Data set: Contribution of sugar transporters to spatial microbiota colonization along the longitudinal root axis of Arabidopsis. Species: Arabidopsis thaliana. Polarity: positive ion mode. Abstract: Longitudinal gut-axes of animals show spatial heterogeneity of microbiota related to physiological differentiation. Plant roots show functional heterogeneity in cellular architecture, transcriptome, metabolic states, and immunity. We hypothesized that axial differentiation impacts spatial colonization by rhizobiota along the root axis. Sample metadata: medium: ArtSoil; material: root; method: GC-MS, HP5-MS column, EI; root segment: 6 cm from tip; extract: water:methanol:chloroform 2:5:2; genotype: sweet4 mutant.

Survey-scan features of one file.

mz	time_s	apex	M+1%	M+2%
163.0	307	3.6e4	18	13
176.1	308	2.4e4	20	-
171.1	309	5.7e5	17	8
186.1	309	3.6e4	20	9
155.0	309	1.8e4	-	-
151.0	309	1.7e5	15	8
258.0	309	4.2e4	19	8
204.1	309	3.6e4	18	9
66.1	309	2.3e4	-	-
184.0	320	2.0e5	12	4
214.0	320	9.0e4	12	-
229.1	320	3.5e4	12	-
103.1	320	3.2e4	-	-
143.0	320	2.6e4	10	6
73.1	322	4.6e5	10	19
200.1	322	4.2e5	12	4
108.0	322	5.2e4	11	-
89.0	322	5.0e4	-	-
199.0	322	3.9e4	-	-
88.1	322	3.6e4	-	-
80.0	322	2.9e4	-	-
81.0	322	2.1e4	6	12
103.0	323	3.2e4	-	-
149.0	323	3.0e4	12	3
66.0	323	2.1e4	-	-
191.1	323	4.7e4	19	10
281.0	324	5.5e4	28	20
221.1	324	7.6e4	24	14
263.1	324	2.2e4	27	-
71.1	331	3.7e4	-	-
85.1	331	3.1e4	-	-
113.0	334	4.0e4	11	-
85.1	340	1.9e4	-	-
75.0	340	5.1e4	-	-
104.0	340	3.5e4	13	-
89.0	340	3.3e4	13	-
74.1	340	2.9e4	-	-
119.0	340	2.5e4	16	6
71.1	345	3.9e4	-	-
102.1	348	4.2e4	-	-
175.1	351	1.9e4	16	5
131.1	352	5.8e4	14	-
152.0	356	1.6e5	14	5
166.0	356	2.4e4	-	-
167.1	356	2.1e4	16	5
207.0	358	1.1e5	22	12
295.1	358	3.5e4	31	18
71.1	368	5.2e4	-	-
85.1	368	4.1e4	-	-
207.0	370	2.1e5	21	13
295.1	370	6.0e4	29	18
199.0	371	6.7e4	12	5
71.1	372	2.2e4	-	-
147.1	373	3.4e5	16	8
73.1	373	2.0e5	9	-
117.1	373	2.0e5	13	5
191.1	373	5.9e4	24	9
190.1	373	5.2e4	-	-
66.0	373	2.1e4	-	-
219.1	373	2.1e4	22	11
133.0	373	1.9e4	-	-
173.1	379	2.1e4	15	-
72.1	390	7.4e4	-	-
201.1	397	5.4e4	17	6
71.1	398	2.9e4	-	-
85.1	398	1.8e4	-	-
105.0	399	3.6e4	12	-
187.1	401	3.8e4	18	5
103.0	401	2.8e4	13	-
116.1	401	1.8e5	12	5
102.1	412	6.7e4	16	5
169.1	413	4.4e4	12	-
154.1	413	4.1e4	-	-
83.1	413	3.6e4	11	-
97.1	413	3.6e4	13	6
87.1	413	1.9e4	-	-
281.0	415	4.5e4	27	18
169.1	417	4.3e4	12	-
154.1	417	3.7e4	13	-
83.1	417	3.7e4	-	-
97.1	417	3.5e4	14	-
87.1	417	1.8e4	-	-
183.1	419	3.8e4	-	-
84.1	420	7.1e4	8	-
265.1	420	5.6e4	18	6
226.1	420	4.0e4	16	5
211.1	420	1.9e4	-	-
142.1	420	1.9e4	-	-
152.0	424	6.4e4	14	5
167.0	425	2.4e4	15	6
73.1	428	1.8e6	10	10
86.0	428	2.5e5	14	15
72.1	428	2.1e5	-	-
100.0	428	2.0e5	12	20
89.0	428	1.9e5	10	6
103.0	428	1.6e5	13	14
132.0	428	6.9e4	-	-
119.0	428	6.1e4	16	8
163.0	428	5.7e4	-	-
115.0	428	3.3e4	-	-
66.0	428	2.7e4	-	-
175.0	428	2.3e4	-	-
61.0	428	1.9e4	8	-
144.0	428	1.9e4	-	-
147.1	428	3.3e6	18	8
133.0	428	1.1e6	17	8
220.1	428	8.8e5	19	9
235.1	428	8.4e5	20	9
146.1	428	4.7e5	-	-
160.0	428	2.9e5	16	25
131.0	428	1.9e5	-	-
205.1	428	1.5e5	17	9
190.1	428	1.4e5	20	10
174.0	428	9.7e4	-	-
117.0	428	7.1e4	-	-
70.0	428	4.7e4	-	-
118.0	428	2.7e4	-	-
116.0	428	2.3e4	-	-
355.1	429	2.4e4	35	24
155.0	429	2.8e4	18	-
267.0	429	1.9e4	27	18
142.1	430	2.0e4	-	-
86.1	436	7.9e4	8	-
128.1	444	1.9e4	-	-
180.0	448	4.4e4	16	6
70.1	450	4.0e4	-	-
281.0	451	1.1e5	29	17
86.1	451	8.2e4	9	-
369.1	451	4.3e4	37	26
163.0	454	3.2e4	17	13
133.0	454	2.4e4	-	-
241.0	454	2.2e5	17	9
256.0	454	2.0e4	19	11
211.0	454	2.0e4	18	10
73.1	460	2.1e5	10	-
102.1	460	3.3e4	-	-
132.1	461	3.0e5	13	-
89.0	461	3.7e4	12	-
176.1	461	2.1e4	19	10
211.0	461	2.3e4	16	10
71.1	464	1.1e5	-	-
85.1	464	7.5e4	9	-
70.1	464	2.6e4	-	-
170.2	464	2.1e4	14	-
84.1	464	1.8e4	-	-
228.1	475	2.6e5	13	4
73.1	475	1.8e5	10	-
184.0	475	1.3e5	11	4
134.0	475	8.4e4	12	20
110.0	475	6.8e4	5	-
73.1	479	1.2e5	10	-
144.1	480	3.7e5	14	6
218.1	480	8.8e4	23	10
281.0	490	5.8e4	29	21
369.1	490	1.9e4	-	-
189.1	491	7.7e4	19	9
171.0	491	7.6e4	19	16
73.1	497	8.8e4	10	-
117.1	497	4.4e4	15	12
116.0	497	2.0e4	-	-
180.0	497	1.8e4	15	6
131.1	497	5.9e4	12	12
105.0	499	2.7e4	-	-
179.0	499	4.7e4	-	-
135.0	499	2.3e4	18	6
175.1	505	4.4e5	14	1
190.1	505	8.3e4	17	1
91.1	505	2.0e4	10	8
132.1	507	5.3e4	-	-
116.0	507	4.8e4	-	-
85.1	507	2.5e4	-	-
117.0	507	1.8e4	-	-
201.1	508	2.8e4	19	6
131.1	510	2.5e4	-	-
84.1	511	2.6e4	-	-
174.1	514	3.9e5	18	8
73.1	514	9.0e4	11	-
100.1	514	4.1e4	14	10
86.0	514	3.3e4	-	-
158.1	517	1.2e5	16	4
71.1	518	4.0e4	-	-
85.1	518	3.2e4	-	-
218.1	519	3.3e4	27	11
299.1	519	8.4e6	-	-
205.1	519	2.1e5	24	-
103.0	519	7.0e4	-	-
87.0	519	1.8e4	-	-
73.1	519	1.7e6	9	7
147.1	519	5.2e5	16	11
117.0	519	8.2e4	17	-
105.0	519	3.3e4	-	-
163.0	519	2.7e4	21	-
197.0	519	2.0e4	15	-
300.1	520	3.8e6	-	-
314.1	520	2.9e6	26	14
301.1	520	2.1e6	18	5
283.0	520	8.9e5	24	14
207.0	520	7.1e5	22	17
133.0	520	5.2e5	18	-
193.0	520	5.0e5	19	21
191.0	520	4.1e5	22	-
211.0	520	3.7e5	14	8
225.0	520	3.3e5	18	-
135.0	520	1.9e5	12	30
131.0	520	1.5e5	-	-
189.0	520	1.2e5	23	-
269.0	520	1.1e5	23	13
227.0	520	1.1e5	16	7
151.0	520	1.0e5	12	13
221.1	520	9.7e4	23	20
115.0	520	7.6e4	-	-
181.0	520	7.1e4	13	24
119.0	520	7.1e4	-	-
177.0	520	5.8e4	-	-
179.0	520	5.7e4	-	-
121.0	520	4.7e4	12	28
164.9	520	4.7e4	20	-
253.0	520	4.5e4	24	-
267.0	520	4.3e4	30	-
255.0	520	3.8e4	22	12
132.1	520	3.1e4	-	-
166.9	520	2.7e4	14	11
180.0	530	3.6e4	16	5
136.0	530	1.8e4	18	5
158.1	532	1.2e5	15	5
73.1	532	7.4e4	11	-
117.1	532	3.0e4	15	7
218.1	532	2.8e4	-	-
130.1	532	2.4e4	-	-
219.1	532	2.1e4	26	12
102.1	534	6.0e4	13	5
142.1	535	4.2e4	16	5
174.1	541	9.5e4	19	10
248.1	542	2.0e4	-	-
147.1	542	3.5e5	16	8
73.1	542	8.7e4	10	-
247.1	542	4.6e4	-	-
341.0	546	3.9e4	33	24
429.1	546	2.0e4	41	28
71.1	548	1.9e4	-	-
245.1	563	1.9e4	23	10
215.1	570	3.4e4	16	-
73.1	571	5.3e4	-	-
115.1	571	3.8e5	8	6
97.1	571	3.4e5	9	4
127.1	571	2.1e5	-	-
129.1	571	1.5e5	14	15
69.1	571	1.1e5	-	-
111.1	571	8.2e4	11	29
128.1	571	7.4e4	-	-
109.1	571	7.4e4	-	-
72.1	571	4.8e4	-	-
83.1	571	3.3e4	-	-
87.1	571	3.1e4	8	20
114.1	571	2.3e4	-	-
84.1	571	2.2e4	-	-
145.1	571	3.9e5	10	-
71.1	571	4.7e4	-	-
201.2	571	2.6e4	14	3
85.1	571	2.6e4	-	-
241.1	573	2.3e4	20	10
72.1	576	1.9e4	-	-
204.1	576	2.0e6	20	9
218.1	576	1.2e6	20	9
73.1	576	6.0e5	10	12
147.1	576	3.5e5	16	10
100.1	576	2.1e5	15	6
188.1	576	1.9e5	-	-
278.1	576	1.4e5	27	13
306.1	576	9.4e4	28	14
189.1	576	7.1e4	-	-
116.0	576	6.4e4	-	-
216.1	576	5.8e4	-	-
133.0	576	5.8e4	-	-
117.0	576	4.2e4	-	-
114.1	576	3.8e4	-	-
132.0	576	3.1e4	-	-
131.0	576	3.1e4	-	-
190.1	576	3.0e4	-	-
103.0	576	2.6e4	13	15
130.0	576	2.4e4	-	-
217.1	576	2.2e4	-	-
115.1	576	2.1e4	-	-
174.0	576	1.8e4	-	-
156.1	579	4.1e4	17	5
141.1	583	2.1e4	14	-
117.1	589	8.7e4	12	6
73.1	589	7.9e4	9	-
306.1	589	4.4e4	29	15
234.1	589	2.4e4	24	9
233.1	589	2.1e4	-	-
143.1	589	2.1e4	-	-
201.2	590	2.5e4	19	-
132.0	594	2.1e4	-	-
218.1	594	4.4e5	-	-
219.1	594	4.1e5	25	11
73.1	594	3.2e5	10	16
117.1	594	2.2e5	11	5
291.1	594	1.7e5	-	-
292.1	594	1.1e5	-	-
101.1	594	9.7e4	-	-
128.1	594	5.2e4	-	-
129.0	594	4.7e4	-	-
100.1	594	4.7e4	-	-
293.1	594	3.9e4	-	-
203.1	594	3.6e4	-	-
202.1	594	3.5e4	-	-
320.1	594	3.2e4	29	16
131.0	594	3.1e4	-	-
133.0	594	2.8e4	-	-
130.0	594	2.7e4	-	-
149.0	594	1.9e4	14	5
71.1	595	7.1e4	-	-
85.1	595	5.7e4	-	-
221.1	600	3.0e4	22	12
201.1	602	2.8e4	17	6
73.1	613	4.4e4	13	-
160.1	613	3.8e4	14	-
281.0	654	2.9e4	-	-
101.0	655	1.9e4	15	-
147.1	656	3.0e5	16	9
73.1	656	2.4e5	9	-
233.1	656	1.2e5	21	10
245.1	656	6.6e4	21	10
189.1	656	5.1e4	-	-
190.1	656	4.2e4	-	-
133.0	656	3.6e4	-	-
191.1	656	3.3e4	23	9
335.1	656	2.8e4	28	16
175.0	656	2.8e4	18	20
307.1	656	2.2e4	33	13
265.1	656	1.9e4	25	14
217.1	656	1.8e4	21	15
73.1	662	4.7e4	-	-
117.1	662	2.8e4	17	8
116.1	662	1.9e4	-	-
73.1	667	9.3e4	11	-
83.1	667	8.3e4	8	4
155.1	667	7.8e4	12	5
97.1	667	7.4e4	8	7
75.0	667	5.7e4	9	-
216.1	667	5.6e4	25	6
215.1	667	4.8e4	-	-
143.0	667	4.7e4	15	25
139.1	667	3.0e4	14	26
125.1	667	2.1e4	-	-
111.1	667	1.8e4	13	-
159.1	667	1.5e5	16	5
245.1	667	4.9e4	25	7
69.1	667	3.4e4	-	-
117.0	667	3.3e4	11	8
231.1	667	2.2e4	20	7
213.1	667	2.0e4	-	-
127.1	667	1.8e4	16	-
174.1	669	2.3e4	-	-
176.1	674	4.6e4	16	9
217.1	674	4.8e4	-	-
128.1	674	1.9e4	-	-
232.1	675	4.2e5	21	9
218.1	675	7.9e4	22	9
100.1	675	5.9e4	13	6
202.0	675	3.4e4	21	26
188.1	675	3.1e4	-	-
73.1	675	2.0e5	10	-
156.1	676	5.9e5	14	5
230.1	676	5.1e4	22	-
258.1	676	6.7e4	22	9
84.0	677	3.1e4	-	-
73.1	680	1.0e5	10	-
174.1	680	4.3e5	18	9
304.1	680	1.5e5	29	14
86.0	680	2.8e4	14	7
216.1	680	2.2e4	23	11
246.1	680	2.2e4	26	12
143.0	680	1.9e4	-	-
100.0	680	1.8e4	-	-
97.1	683	3.9e4	9	21
117.0	683	2.8e4	13	10
229.1	683	2.1e4	24	-
159.1	683	1.9e4	16	8
173.1	683	5.5e4	21	7
155.1	683	4.3e4	-	-
245.1	683	1.9e4	24	8
231.1	683	1.8e4	20	8
314.1	684	2.0e4	27	14
263.2	688	2.1e5	23	6
278.2	688	3.5e4	26	7
221.1	697	1.9e4	23	12
217.1	701	2.9e4	25	10
383.2	707	2.4e4	29	12
363.1	707	2.2e4	25	7
148.1	708	2.3e5	15	-
174.1	708	1.1e5	13	5
133.1	708	1.8e4	-	-
159.1	716	3.9e4	15	7
306.1	716	1.8e4	34	16
239.0	722	2.2e4	22	10
342.2	723	2.9e4	34	18
84.1	731	1.9e4	-	-
246.1	731	3.4e5	22	10
